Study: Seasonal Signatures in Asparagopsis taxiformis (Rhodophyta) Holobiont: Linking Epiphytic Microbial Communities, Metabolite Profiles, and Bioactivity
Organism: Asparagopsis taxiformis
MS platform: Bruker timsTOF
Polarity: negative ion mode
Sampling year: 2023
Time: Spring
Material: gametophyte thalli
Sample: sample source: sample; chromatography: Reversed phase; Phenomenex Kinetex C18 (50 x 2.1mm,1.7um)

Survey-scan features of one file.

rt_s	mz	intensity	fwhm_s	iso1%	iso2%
669	919.445	5.3e3	10	53	-
669	575.432	4.5e3	10	33	-
671	434.309	2.2e4	7	26	-
671	690.580	1.2e4	95	-	-
671	556.458	4.6e3	13	42	-
672	364.322	7.3e3	6	-	-
672	592.435	5.4e3	13	40	35
672	616.479	4.1e3	11	-	-
676	460.343	2.0e4	7	36	-
676	823.457	4.1e3	10	40	107
678	282.281	2.9e4	9	20	-
678	676.278	8.2e3	11	31	37
678	672.273	5.5e3	10	38	-
679	686.309	1.9e5	10	30	6
679	700.324	9.2e4	10	31	6
679	516.288	7.6e3	11	31	-
679	640.302	6.0e3	10	26	-
680	885.557	5.0e3	7	58	-
682	899.573	7.8e3	7	56	22
690	997.609	8.0e3	8	64	23
690	983.594	4.4e3	8	60	-
691	196.902	5.5e3	57	-	-
696	236.916	1.8e4	19	-	-
697	238.912	1.2e4	19	-	-
700	200.893	1.8e4	12	-	-
700	318.885	5.9e3	11	-	-
701	118.925	2.0e4	13	-	-
701	122.969	1.5e4	12	-	-
702	278.871	7.2e3	16	-	-
702	178.945	5.0e3	15	-	-
704	276.875	2.7e4	17	-	-
705	134.895	5.8e4	18	-	-
705	136.892	2.0e4	17	-	-
705	198.897	8.2e3	33	-	-
705	135.895	7.5e3	15	-	-
705	277.875	6.2e3	17	-	-
714	352.861	5.0e3	28	-	-
720	226.830	9.5e3	36	-	-
721	176.895	4.3e3	49	-	-
723	194.906	3.7e4	66	-	-
725	244.875	6.2e3	47	-	-
725	195.906	5.9e3	66	-	-
726	138.911	4.3e3	54	-	-
732	440.861	1.4e4	30	-	-
732	506.833	9.1e3	31	-	-
732	546.825	4.7e3	28	-	-
733	294.904	1.9e4	41	-	-
733	144.976	9.2e3	62	-	-
733	612.797	7.8e3	26	-	-
734	347.887	6.5e3	28	-	-
734	367.883	5.8e3	24	23	-
735	206.950	1.3e4	52	-	-
736	400.868	2.9e4	33	-	-
736	188.940	2.7e4	53	-	-
736	334.897	2.6e4	40	-	-
737	100.986	8.2e3	54	-	-
738	228.932	2.0e4	51	-	-
738	312.915	1.1e4	43	-	-
739	272.884	4.3e3	80	-	-
739	162.960	4.2e3	49	-	-
739	140.978	4.1e3	46	-	-
802	141.017	5.0e3	126	-	-
802	217.003	4.7e3	44	-	-
816	222.915	5.1e3	67	-	-
818	328.880	4.8e3	51	-	-
819	144.965	4.2e3	13	-	-
823	239.078	3.6e4	11	17	9
823	261.060	8.6e3	10	-	-
823	221.067	6.0e3	10	-	-
823	301.052	5.5e3	8	-	-
824	315.158	4.9e3	6	-	-
826	293.176	5.1e4	7	18	-
826	236.105	1.7e4	6	15	-
826	221.154	9.9e3	6	-	-
826	220.147	6.3e3	7	-	-
833	244.875	4.4e3	42	-	-
835	277.184	5.2e3	7	-	-
836	235.122	1.0e4	5	-	-
836	221.155	7.4e3	6	-	-
836	292.192	4.2e3	5	-	-
861	365.164	9.5e3	31	38	20
863	533.406	6.1e3	32	-	-
864	306.199	5.8e3	33	-	-
866	473.385	1.1e4	31	-	-
867	329.288	1.7e4	37	-	-
867	389.309	1.4e4	34	29	-
868	305.198	2.4e4	35	-	-
868	467.286	5.9e3	33	34	-
869	407.265	2.4e4	39	-	-
870	509.362	6.0e3	27	-	-
870	445.239	4.9e3	26	30	-
870	474.388	4.4e3	30	34	-
872	330.291	4.2e3	33	-	-
873	443.242	1.0e4	27	32	-
873	408.268	7.2e3	37	-	-
875	690.283	6.4e3	29	33	-
879	205.160	4.3e4	7	16	-
884	227.202	1.7e4	6	17	-
